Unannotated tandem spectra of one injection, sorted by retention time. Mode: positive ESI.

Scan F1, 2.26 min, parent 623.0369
# Peak m/z|rel_int
112.0526|39
169.0801|37
188.0662|34
205.0992|92
206.0915|34
227.0809|48
228.0858|44
231.0887|36
332.1201|48
335.0936|37
351.9366|36
387.9806|44
395.9578|43
458.9294|37
466.0985|49
473.9548|41
489.1695|36
491.4142|53
509.0908|47
510.9313|41
511.2054|56
513.1083|41
515.0193|37
530.0701|50
530.9292|44
552.8897|48
616.9648|48
623.0280|100

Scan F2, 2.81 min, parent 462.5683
# Peak m/z|rel_int
84.0405|22
86.0955|19
97.0301|19
110.0703|61
112.0756|20
127.0844|36
129.0686|18
135.0071|21
138.0521|22
144.0912|23
194.0973|19
201.1277|23
254.1344|19
262.1140|20
264.1048|50
270.1566|21
282.1462|20
306.1560|18
340.1704|21
362.6976|21
381.6974|21
383.1883|20
394.2213|22
398.7074|22
403.7362|18
409.1825|21
442.2400|100
443.2384|35

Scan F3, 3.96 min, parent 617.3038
# Peak m/z|rel_int
84.0424|19
86.0955|21
119.0531|19
137.0771|33
157.1351|30
165.0531|23
182.0819|100
182.1222|21
185.1278|89
279.0963|22
296.1248|39
298.2127|17
341.1283|24
344.1197|28
372.1473|23
390.1269|25
399.1485|21
401.1287|17
403.6608|17
408.1479|19
409.2312|20
428.2216|18
453.2749|20
491.9037|18
512.2309|18
570.8510|19
599.3024|31
600.2877|24

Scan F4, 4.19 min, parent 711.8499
# Peak m/z|rel_int
116.0670|8
118.8548|9
120.0824|9
130.0644|9
159.0919|8
203.1023|100
204.1040|10
269.1836|9
302.1688|20
407.2232|8
431.2257|8
468.0192|8
468.2872|8
476.2776|11
480.8697|7
487.4128|7
528.1759|7
532.0020|7
544.2491|10
561.2717|8
591.2820|8
610.7941|9
611.5607|8
613.0955|7
623.7630|9
631.1971|7
665.3060|8
673.3183|8

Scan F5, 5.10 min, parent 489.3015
# Peak m/z|rel_int
104.1101|5
126.0516|6
132.1037|5
178.1287|6
180.1294|5
219.1747|5
225.1655|5
226.1479|6
229.1501|5
279.1830|5
284.9452|5
301.7934|5
320.2700|6
333.1575|5
395.2634|5
398.6805|5
413.2675|28
415.2730|5
431.2823|6
452.2738|5
453.2713|6
466.2066|6
470.2917|37
471.2912|19
472.2953|6
483.3495|6
485.2127|5
489.3010|100

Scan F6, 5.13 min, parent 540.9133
# Peak m/z|rel_int
140.1506|6
153.0025|24
154.0028|9
164.9208|6
181.0649|7
200.9555|21
201.9548|7
202.9523|12
210.0668|31
211.0686|9
274.0321|11
279.1131|8
299.1057|8
352.9477|90
353.9498|21
354.9456|70
355.9474|29
367.0153|7
379.0334|86
380.0337|27
381.0326|100
381.0869|9
382.0312|15
442.9293|11
444.9341|14
457.9509|10
538.9153|8
540.9135|72

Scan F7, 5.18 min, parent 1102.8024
# Peak m/z|rel_int
307.1590|5
426.2947|4
442.2465|3
484.9338|4
486.3865|3
498.9518|3
538.9146|10
540.9118|60
541.0024|7
541.9172|26
541.9943|4
542.9130|76
543.9148|26
544.9155|9
545.9087|4
560.8969|43
561.9022|30
562.8947|100
563.3483|3
563.7236|3
563.9005|27
564.8903|47
565.8960|15
580.8991|12
582.9005|6
815.8129|4
1023.3989|4
1064.1516|4

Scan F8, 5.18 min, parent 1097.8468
# Peak m/z|rel_int
354.9389|3
538.9160|51
539.9241|12
540.9136|100
541.9155|30
542.9112|35
543.9100|11
544.9124|4
560.8987|24
561.9036|4
562.8949|19
564.8928|3
578.9061|4

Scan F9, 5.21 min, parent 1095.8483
# Peak m/z|rel_int
215.1466|3
242.1169|4
310.7717|4
323.2540|4
351.7988|3
352.9501|5
438.2007|4
482.9553|3
487.5618|3
520.2294|3
521.7993|4
525.0737|4
533.9843|4
538.9142|66
539.0074|4
539.9188|22
540.9138|100
541.6782|3
541.9179|24
542.5529|4
542.9116|39
543.0363|3
543.9257|6
560.8983|23
562.8977|19
682.4007|4
869.9203|3
1044.5938|4

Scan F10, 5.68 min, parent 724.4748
# Peak m/z|rel_int
115.0391|8
184.0722|18
211.1330|9
305.2838|10
329.1129|8
335.1227|10
359.1480|9
371.2006|9
409.9028|9
430.2930|10
436.5086|12
437.1923|100
437.2583|22
438.1915|32
438.2524|10
439.1456|9
493.1873|10
493.2888|10
514.1715|10
536.2096|9
541.8076|9
543.0483|11
548.6492|10
554.9061|10
570.6370|10
593.8704|11
600.2964|9
627.5264|9

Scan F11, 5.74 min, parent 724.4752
# Peak m/z|rel_int
140.1458|7
184.0723|7
185.0364|9
186.0708|8
200.1453|8
237.1474|8
291.2678|8
304.7251|8
306.3082|11
307.1973|9
308.1910|9
311.2801|7
337.2405|9
345.2048|8
353.9311|7
422.2780|9
425.0725|8
437.1932|100
437.2854|9
438.1915|49
439.1465|9
443.0410|7
461.1510|10
552.5022|7
556.0027|9
620.8771|8
666.4858|8
674.3967|8

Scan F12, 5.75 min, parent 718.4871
# Peak m/z|rel_int
143.9840|7
177.1218|7
184.0718|15
185.0770|6
209.0270|6
256.2589|16
278.8706|6
284.8644|6
304.2841|100
305.1972|9
305.2861|16
306.2990|9
325.1977|6
337.2382|14
338.2451|6
345.0386|6
359.0240|6
359.1445|6
401.0970|7
437.0490|6
437.1952|18
461.1211|6
475.1113|6
531.9744|8
541.9329|6
574.2138|6
577.5181|11
618.5413|6

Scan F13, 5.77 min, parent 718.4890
# Peak m/z|rel_int
102.0554|6
123.1183|6
176.9076|8
184.0722|11
198.9771|7
240.2339|6
243.0117|7
266.9380|5
288.2934|7
304.2840|100
304.3539|7
305.2906|10
318.2878|6
337.2382|6
339.2561|8
340.2384|6
359.2161|8
363.0427|7
367.8649|5
369.9763|6
381.1242|5
421.1595|5
437.1877|7
438.2066|6
517.3184|6
577.5291|13
585.0871|6
632.9612|6

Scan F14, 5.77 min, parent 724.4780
# Peak m/z|rel_int
119.0824|6
199.1061|8
288.3001|6
304.2878|10
312.9834|6
314.9347|6
316.9663|8
337.2150|8
351.1840|6
352.8399|6
358.6776|6
364.2102|7
419.2321|6
421.1635|6
424.1836|7
434.0662|6
437.1920|100
438.1964|27
439.1501|6
440.5050|7
446.1972|7
458.2188|8
476.0216|7
486.7810|6
497.1420|6
531.7406|7
561.3730|6
721.3621|6

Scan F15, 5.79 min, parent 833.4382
# Peak m/z|rel_int
110.0564|10
142.9389|13
184.0753|54
213.2616|10
244.7876|11
251.1638|12
293.1709|17
324.6677|10
333.2010|13
338.2710|12
375.2102|14
418.9761|12
437.1925|100
438.1981|25
438.2761|15
441.1940|13
462.0739|14
466.1936|13
481.6506|12
517.2329|18
521.1417|12
552.5225|12
605.0358|10
624.0862|11
672.7721|12
777.3961|12
830.6879|15
831.7069|29

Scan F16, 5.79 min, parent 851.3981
# Peak m/z|rel_int
181.0536|7
187.0538|8
223.1447|7
261.1082|7
279.1996|8
280.2269|7
331.1577|7
349.2350|6
368.2199|8
388.1457|7
398.8234|10
434.1825|9
436.0443|8
437.1930|100
437.2738|7
438.1938|16
439.1974|18
439.2379|8
507.1155|9
521.9362|8
557.8092|9
577.0281|7
584.2272|8
629.1168|8
659.7397|7
669.2758|9
690.1606|7
690.7926|11

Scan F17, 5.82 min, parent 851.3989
# Peak m/z|rel_int
109.1012|10
129.0576|16
150.0577|10
160.0565|11
164.9214|11
281.1393|11
303.2316|11
337.2736|11
347.6988|11
355.2901|11
437.1934|100
438.1964|22
440.2049|10
453.1725|21
454.2281|16
455.1708|11
473.1465|10
476.1868|12
509.1184|14
509.3337|10
541.1793|13
543.1371|13
551.1391|15
653.4492|14
673.7623|11
697.4069|12
800.9944|11
818.5750|11

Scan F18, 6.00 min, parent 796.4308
# Peak m/z|rel_int
160.9480|10
164.9214|12
207.9680|8
216.0896|8
244.2622|12
246.9819|11
254.8917|8
260.8544|9
282.2469|10
288.2902|10
288.9216|9
298.2709|8
303.2302|100
304.2351|15
321.2328|15
338.0150|8
406.2091|9
417.1534|9
417.1957|9
418.1721|10
423.1742|12
435.1805|8
437.1919|25
446.0715|9
494.9287|9
498.7258|8
600.0634|11
608.5709|9

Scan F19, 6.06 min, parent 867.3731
# Peak m/z|rel_int
87.0447|6
305.2981|4
327.8487|4
335.9693|4
339.2477|4
339.2953|4
343.9872|5
382.2351|5
398.7954|5
416.2339|4
435.1355|4
437.1927|18
437.2861|4
449.3100|4
453.1681|100
454.1727|25
454.2322|7
455.1676|11
456.1683|7
552.1437|5
579.2264|4
591.5819|4
593.0526|4
605.6469|4
625.3528|5
653.9012|4
666.2910|4
822.3384|4

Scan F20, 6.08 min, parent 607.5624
# Peak m/z|rel_int
103.8485|8
125.1270|8
133.0649|10
134.9981|6
171.0818|6
190.1192|6
193.0909|6
194.1086|6
195.0932|6
199.1651|7
204.0592|6
243.2473|6
256.2657|13
282.9484|6
304.2852|100
305.2859|26
314.0183|6
318.8449|7
337.2005|6
363.1792|8
371.2201|6
422.3108|7
425.3985|7
437.1949|8
438.1955|9
439.2932|6
545.0194|6
573.1190|10

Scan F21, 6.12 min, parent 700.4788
# Peak m/z|rel_int
85.0259|7
106.0807|8
177.2067|7
233.7410|8
256.8825|7
265.2619|6
268.2636|100
269.2678|17
270.2662|7
278.9773|9
281.1429|7
282.0302|8
286.2738|80
287.2758|33
288.2894|46
289.2892|10
303.2335|7
305.2255|7
349.1796|7
374.9641|7
406.9911|7
415.2086|10
437.1889|38
438.1996|19
461.0621|7
536.8324|9
562.3210|6
581.0178|7

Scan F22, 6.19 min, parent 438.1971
# Peak m/z|rel_int
91.0607|4
119.0825|8
120.0867|3
121.0930|4
133.0993|5
135.0822|4
135.1135|4
154.9424|4
159.0695|4
165.1026|4
180.0491|5
185.1337|4
193.0880|4
234.0444|4
242.2934|5
255.1708|6
255.2471|3
259.0978|4
277.0743|3
280.2732|4
296.2897|5
303.1218|10
304.1147|3
304.1528|4
332.9721|4
436.3386|5
436.4008|5
438.1963|100

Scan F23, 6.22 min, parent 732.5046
# Peak m/z|rel_int
99.0456|4
143.1171|4
164.9238|3
184.0731|9
213.2469|3
277.1868|5
282.2792|12
300.2885|13
316.3210|100
317.3232|28
317.3605|3
318.3002|68
319.3038|28
320.2964|5
321.2843|4
339.2513|5
340.2881|3
373.8058|3
415.2212|4
437.1936|32
438.1947|12
453.1747|6

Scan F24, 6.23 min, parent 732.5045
# Peak m/z|rel_int
119.0217|4
142.9505|3
184.0720|7
185.0390|3
188.1126|3
266.0066|3
282.2798|7
300.1997|3
300.2894|7
301.2900|3
316.3202|100
317.3248|19
318.3009|85
318.3621|3
319.3025|12
320.3051|5
327.2513|3
339.2480|4
363.0350|4
396.3219|3
437.1914|20
438.1977|9
447.9666|3
619.5252|3
729.2908|4

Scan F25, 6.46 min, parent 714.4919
# Peak m/z|rel_int
116.0671|15
120.0911|13
123.1360|13
135.0835|12
147.1884|13
184.0714|18
189.0846|11
200.1960|11
217.2571|11
243.1327|13
252.2705|24
281.1460|14
282.2780|100
283.2713|11
283.3267|13
303.1969|12
311.1260|12
316.3272|13
321.2026|11
339.2505|12
374.2289|14
398.1784|12
473.1681|14
529.1359|14
541.9008|12
572.4626|15
576.1210|11
577.5932|17

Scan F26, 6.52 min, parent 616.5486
# Peak m/z|rel_int
111.1184|15
121.0821|13
164.1437|12
191.1676|14
252.2742|25
253.2914|13
259.1267|12
263.2420|11
264.2643|11
270.0943|11
282.2778|100
282.3337|11
283.2806|46
284.2853|13
300.2893|23
301.1547|15
304.9612|12
319.1111|12
324.1948|13
337.1675|11
352.1383|14
353.7516|12
361.2314|22
371.1985|13
373.1874|14
373.2220|13
522.4218|12
554.2699|12

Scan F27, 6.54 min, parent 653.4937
# Peak m/z|rel_int
106.0724|18
233.1543|10
274.1735|12
279.9040|10
282.2838|11
315.1887|10
316.2306|9
316.3181|19
322.2685|10
337.2334|100
337.2899|13
338.1098|10
338.2360|24
338.3018|41
339.1377|11
339.2519|66
340.2542|24
341.2100|19
341.2554|11
345.1937|9
355.1549|10
357.2446|10
361.2442|12
425.1544|10
437.2027|10
440.6927|9
494.7250|13
538.3986|12

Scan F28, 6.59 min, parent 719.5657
# Peak m/z|rel_int
109.1000|9
123.1116|7
125.0024|10
134.0320|7
138.0499|8
182.8983|7
184.0730|100
185.0756|9
227.1963|7
228.2059|8
228.9543|9
239.2386|18
249.9144|9
265.1837|8
307.1902|9
313.2858|7
314.2752|8
335.2138|9
372.1626|7
372.2614|9
407.1708|8
415.2001|7
437.1900|10
473.1806|7
484.9319|9
577.5177|49
578.5262|24
629.2905|8

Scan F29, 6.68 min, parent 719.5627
# Peak m/z|rel_int
97.1007|10
104.1059|19
113.1093|10
124.0730|12
171.1518|11
184.0730|100
184.1047|11
204.0838|13
208.0625|11
265.2486|10
266.3310|15
297.8762|10
315.0159|10
332.3156|11
341.1248|10
341.3047|10
349.0157|12
421.1922|13
435.1976|10
461.2578|10
476.2603|11
501.5085|13
575.5049|14
577.5197|55
578.5195|27
592.2443|10
605.5429|16
669.2651|14

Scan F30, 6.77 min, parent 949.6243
# Peak m/z|rel_int
86.0958|7
105.1102|5
184.0668|6
184.1052|6
207.0257|5
264.2651|6
277.1734|7
290.0949|6
331.1897|5
339.2986|7
369.2041|5
399.3548|6
421.3284|11
437.1816|5
446.9488|5
454.2858|6
475.2626|5
496.3403|100
497.3437|25
498.2604|6
498.3390|15
499.2447|8
576.5593|7
581.1458|6
614.4836|6
691.1572|6
692.2028|7
698.4351|7

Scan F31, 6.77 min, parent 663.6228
# Peak m/z|rel_int
104.1038|14
120.0823|7
137.1335|10
138.0498|6
184.0695|11
263.1224|7
264.2651|6
292.3066|6
318.2627|5
331.3076|8
332.3152|100
332.3612|6
333.3167|21
335.2537|5
336.3647|6
337.2001|7
341.1392|6
352.1641|6
377.1605|7
377.3381|6
378.2654|6
394.2469|6
437.1840|6
444.7788|6
459.2701|8
478.3357|5
520.5193|17
590.2717|6

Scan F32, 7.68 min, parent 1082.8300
# Peak m/z|rel_int
164.9292|5
285.9998|6
402.2686|5
481.2494|6
482.1133|6
501.2463|7
510.2944|5
599.4884|5
684.5115|6
720.4720|5
723.4892|11
724.4980|5
742.5464|5
778.5478|8
779.5352|5
779.6758|6
780.5412|6
781.5727|9
782.5641|100
782.7038|6
783.5701|37
784.4677|5
784.5070|7
784.5656|20
785.5712|5
818.6719|5
895.6955|5
928.7327|5

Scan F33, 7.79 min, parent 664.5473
# Peak m/z|rel_int
97.1065|5
179.1433|5
184.0725|12
185.0768|8
186.0788|5
209.1217|5
242.1756|6
264.2728|10
271.1111|6
317.2068|7
319.2242|7
321.1555|5
321.2398|72
322.2458|10
323.2177|6
335.2137|5
344.2191|7
350.2680|9
363.2865|8
364.2503|6
365.2629|8
366.2970|100
367.2992|38
368.3027|8
502.5019|5
520.5073|9
521.5132|8
522.5259|5

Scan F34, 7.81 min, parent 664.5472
# Peak m/z|rel_int
135.1134|5
138.0498|6
163.1163|5
165.0693|5
184.0718|22
204.0732|5
252.2653|8
264.2663|16
265.2693|10
282.2859|5
319.2316|6
319.2635|6
321.2397|67
322.2406|23
323.2458|9
336.2201|5
359.2498|7
363.2800|7
365.1122|7
366.2982|100
367.2992|32
368.3019|6
397.2483|5
470.2706|5
502.4969|5
503.4922|8
509.2164|5
521.5157|9

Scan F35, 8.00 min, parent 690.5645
# Peak m/z|rel_int
125.0029|15
184.0740|97
185.0734|13
259.1709|20
299.2639|22
314.1451|13
321.2421|32
322.2865|13
323.1793|15
335.2469|12
347.2504|13
350.2671|31
363.2808|20
366.2732|15
369.1625|13
391.2764|33
391.8749|13
392.3154|100
393.1194|14
393.2564|17
393.3220|31
395.3217|14
443.1417|13
459.0960|15
549.4944|28
551.4517|13
551.4950|19
640.3999|14

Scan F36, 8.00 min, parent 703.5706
# Peak m/z|rel_int
124.9980|6
138.0515|7
175.1012|7
184.0734|100
202.0312|7
204.0856|7
215.1526|8
291.2292|9
321.2406|9
326.6765|7
334.2685|7
335.2569|7
344.2269|9
366.1465|7
375.3102|7
392.3118|23
393.3202|11
405.2122|7
405.3010|12
407.1231|7
407.2715|7
491.3708|7
492.5038|7
519.3673|7
563.5465|12
564.5351|11
603.5398|14
605.5530|23

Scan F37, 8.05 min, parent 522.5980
# Peak m/z|rel_int
88.0752|10
133.0878|11
184.0755|10
187.1461|9
193.1875|9
218.1163|10
218.1427|11
243.2131|11
247.1755|10
252.1853|11
257.1051|11
264.2743|9
265.2712|9
267.1653|9
270.2315|11
270.2796|13
274.0287|9
282.3269|9
284.2273|9
291.1931|10
332.2579|10
381.3455|9
446.3232|9
478.3708|11
479.2712|11
482.3790|9
506.5065|10
522.6001|100

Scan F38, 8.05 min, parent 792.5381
# Peak m/z|rel_int
95.0839|9
138.1363|12
142.0940|9
184.0741|100
185.0768|30
186.0744|16
204.0818|12
227.1292|9
247.2349|10
261.2332|10
264.1296|9
277.2200|9
319.3454|10
341.3103|9
402.2204|9
422.3323|9
493.3883|16
533.4119|18
567.7018|10
605.5486|54
606.5540|29
616.5189|14
621.5011|9
633.5212|11
635.5143|15
653.5464|21
789.4633|12
790.6342|9

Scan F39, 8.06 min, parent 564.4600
# Peak m/z|rel_int
87.0594|9
121.0973|8
128.0454|14
139.0747|8
148.9904|11
184.0668|11
186.0760|10
193.1155|10
207.1687|9
221.1117|9
221.1445|10
249.0351|9
250.3009|9
259.1681|9
261.2170|11
264.2690|19
270.2798|34
270.3145|8
281.1656|8
286.3136|9
288.2898|9
315.2308|8
321.2034|22
321.2430|11
322.2214|11
522.3986|8
547.4484|8
564.4603|100

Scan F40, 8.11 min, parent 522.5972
# Peak m/z|rel_int
49.0222|11
81.0678|10
88.0752|20
99.0575|10
106.0871|12
109.9624|14
118.0845|10
140.0611|9
147.1136|11
153.1611|10
164.9315|12
181.1364|9
184.0721|26
190.0205|11
199.0556|11
200.0862|11
233.1542|26
241.1528|12
245.1187|9
264.2650|16
270.3085|11
310.1623|9
321.3342|12
334.2465|9
381.3221|18
439.1375|10
452.3317|11
522.5995|100

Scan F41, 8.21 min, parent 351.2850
# Peak m/z|rel_int
99.0614|27
105.0715|11
108.0820|10
124.0906|11
125.0018|17
126.0045|11
133.1038|11
147.0798|11
149.1351|13
151.0991|12
159.1199|11
166.0669|12
172.7991|13
175.1510|11
184.0723|100
185.0814|12
193.1184|12
223.2120|11
264.2664|68
265.2673|25
273.2197|11
300.0860|11
304.1666|10
305.2826|18
307.1588|13
317.2918|12
334.2731|11
349.1856|17

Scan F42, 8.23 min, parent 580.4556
# Peak m/z|rel_int
99.0423|14
173.0212|9
197.2506|9
200.9952|11
209.0768|9
256.2641|19
263.2384|9
265.1401|25
267.2008|9
270.2810|40
281.1438|9
281.1822|10
292.1094|9
304.2828|9
305.2410|9
316.1985|9
321.2061|100
321.3221|14
322.2072|28
458.3715|10
487.3289|9
501.3755|15
524.3879|14
532.4338|11
533.4384|10
548.4022|9
577.4329|9
580.4576|56

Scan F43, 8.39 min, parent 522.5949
# Peak m/z|rel_int
89.0592|10
122.0684|8
125.0736|10
125.1025|8
133.1084|9
184.0739|9
185.0733|13
198.1619|10
256.2655|18
264.2670|21
264.3170|14
265.2667|8
270.3118|10
282.2839|9
302.2491|9
302.9337|8
304.2849|15
308.3062|8
314.2083|8
321.2480|8
383.3495|9
384.3466|10
440.2463|8
448.3327|9
506.5300|13
520.4565|10
520.6029|9
522.5964|100

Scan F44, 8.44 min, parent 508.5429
# Peak m/z|rel_int
58.0267|12
80.0472|18
143.9696|10
174.1081|10
183.0811|11
184.0728|27
200.1254|10
213.1117|11
219.1729|37
220.1229|10
228.1458|11
254.2832|18
258.2776|15
268.9812|10
270.2766|45
270.3228|10
282.3234|13
284.3059|10
284.3298|10
288.2855|15
341.2236|11
363.9065|10
401.8494|10
446.3061|10
451.3378|38
492.5486|10
493.5493|13
508.5452|100

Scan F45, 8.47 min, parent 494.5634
# Peak m/z|rel_int
109.1012|12
121.0646|9
121.1040|9
123.1161|9
133.0859|10
140.0635|9
148.1256|8
149.0924|10
179.1461|11
180.9385|8
184.0746|19
196.0828|11
226.2585|8
229.1228|9
229.1981|11
237.1444|9
240.1569|11
240.1938|9
242.2815|9
249.2707|9
263.2000|11
283.1693|18
310.3094|9
317.1610|9
322.3435|11
323.3364|11
352.1943|10
494.5649|100

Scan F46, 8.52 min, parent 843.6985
# Peak m/z|rel_int
90.0562|5
97.0987|6
184.0732|100
185.0762|11
222.7883|6
238.9938|6
264.2659|13
309.2073|5
313.2752|7
395.3530|5
508.2974|5
580.5472|6
644.6267|7
645.6483|8
659.5807|7
661.6033|6
662.6093|11
662.6232|6
662.6415|6
663.6492|6
666.6364|10
725.5635|9
726.5504|6
757.5434|5
827.6362|5
839.6506|6
841.6445|7
843.6884|6

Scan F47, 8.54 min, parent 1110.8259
# Peak m/z|rel_int
174.8857|9
184.0746|9
232.1293|7
243.1138|9
412.7369|15
509.2343|7
546.5605|7
586.6071|7
604.5262|7
604.6013|17
637.6303|7
667.4863|8
703.5771|7
725.5602|16
726.5532|9
753.5954|11
763.3206|7
766.5203|7
766.6689|7
778.5253|14
780.5540|7
782.5652|100
783.5710|30
783.6648|8
784.5775|21
808.5906|10
816.5618|7
835.5349|9

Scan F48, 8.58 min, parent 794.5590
# Peak m/z|rel_int
95.0453|16
140.0826|15
179.1438|16
184.0734|100
185.0758|32
227.1328|21
259.2073|16
264.2655|31
321.2791|14
389.2788|16
440.0388|15
495.4098|24
518.4948|21
535.4369|52
536.4396|19
605.5496|15
606.5569|19
617.5128|54
618.5115|20
635.5257|30
636.5292|15
653.5500|38
659.4427|18
664.5027|16
676.4486|17
758.5278|17
790.6196|16
794.5682|15

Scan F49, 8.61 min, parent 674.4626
# Peak m/z|rel_int
111.1204|11
124.9959|11
135.1182|11
149.0588|17
180.9493|11
184.0729|100
219.1737|17
259.1679|13
264.2675|14
267.1225|57
268.1273|42
269.1215|11
323.1854|47
323.2272|15
324.1890|19
324.9470|13
379.2408|25
415.1764|34
416.1743|25
433.1880|31
434.1974|13
471.2408|54
489.2436|57
490.2535|18
491.2539|18
527.3031|29
545.3143|12
672.6191|17

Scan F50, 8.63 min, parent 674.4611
# Peak m/z|rel_int
125.0047|9
144.1224|8
149.0574|9
151.1138|9
163.1104|14
179.0982|8
184.0721|81
192.1142|8
219.1727|19
227.1712|8
264.2621|8
267.1242|46
267.1731|8
268.1256|32
273.2330|8
301.1443|9
323.1853|100
379.2503|16
381.2601|8
391.3122|12
415.1764|19
416.1745|11
433.1850|27
434.2000|16
471.2357|25
489.2453|20
527.3050|21
545.3102|12

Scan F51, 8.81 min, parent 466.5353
# Peak m/z|rel_int
86.1031|9
109.1010|9
112.9274|10
121.1059|9
125.0600|10
125.1356|10
129.0934|8
133.1036|11
139.0956|9
144.0791|9
160.0888|8
164.0262|8
165.0997|9
167.0826|12
175.1481|9
182.1192|8
184.0738|10
210.9854|9
229.1314|11
242.2911|14
314.2958|9
324.1655|9
325.2508|9
431.3610|10
449.2921|9
451.4942|8
464.4171|9
466.5358|100

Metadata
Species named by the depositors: Homo sapiens
MS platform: maXis
Material: fermented food
Food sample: FF5
Title: CF Sputum vs. Food
Keywords: sputum
